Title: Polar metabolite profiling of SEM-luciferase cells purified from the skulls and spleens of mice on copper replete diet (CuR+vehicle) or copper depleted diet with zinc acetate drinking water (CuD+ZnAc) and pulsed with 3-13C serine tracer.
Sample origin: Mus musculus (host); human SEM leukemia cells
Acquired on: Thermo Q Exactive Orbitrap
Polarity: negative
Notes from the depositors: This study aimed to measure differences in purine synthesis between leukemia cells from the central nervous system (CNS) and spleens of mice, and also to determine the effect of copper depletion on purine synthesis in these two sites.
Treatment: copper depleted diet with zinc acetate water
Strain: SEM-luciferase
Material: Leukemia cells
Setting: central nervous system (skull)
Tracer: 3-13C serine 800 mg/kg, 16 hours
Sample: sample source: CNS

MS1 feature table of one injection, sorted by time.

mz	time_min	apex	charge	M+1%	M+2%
224.987	2.45	6.7e5	-	-	-
290.991	2.45	6.2e5	-	-	-
415.009	2.45	6.2e5	-	-	-
223.980	2.45	5.9e5	-	-	-
159.103	2.45	5.2e5	-	-	-
147.057	2.45	5.1e5	-	-	-
185.082	2.45	4.8e5	-	-	-
159.067	2.45	3.5e5	-	-	-
138.990	2.45	3.3e5	-	-	-
498.290	2.45	3.1e5	-	-	-
248.582	2.45	3.0e5	-	-	-
492.878	2.45	2.7e5	-	-	-
334.003	2.45	2.7e5	-	-	-
407.003	2.47	1.3e6	1	22	-
116.960	2.47	2.8e5	-	-	-
199.134	2.47	2.3e5	-	-	-
154.088	2.47	1.7e5	-	-	-
188.940	2.49	4.0e5	-	-	-
228.205	2.49	2.9e5	-	-	-
93.035	2.49	2.8e5	-	-	-
228.932	2.49	2.5e5	-	-	-
310.003	2.51	6.7e5	-	-	-
133.017	2.51	5.7e5	-	-	-
143.072	2.51	5.4e5	-	-	-
213.150	2.51	4.2e5	-	-	-
194.007	2.51	4.1e5	-	-	-
316.012	2.51	4.0e5	-	-	-
346.981	2.51	3.9e5	-	-	-
249.150	2.51	3.3e5	-	-	-
299.150	2.51	3.2e5	-	-	-
550.963	2.51	3.2e5	-	-	-
213.078	2.51	2.6e5	-	-	-
212.166	2.51	2.6e5	-	-	-
80.965	2.53	2.4e6	-	-	-
131.072	2.53	5.0e5	-	-	-
178.051	2.53	4.7e5	-	-	-
113.025	2.53	4.1e5	-	-	-
426.955	2.53	3.9e5	-	-	-
253.145	2.53	2.8e5	-	-	-
413.943	2.55	2.0e6	-	-	-
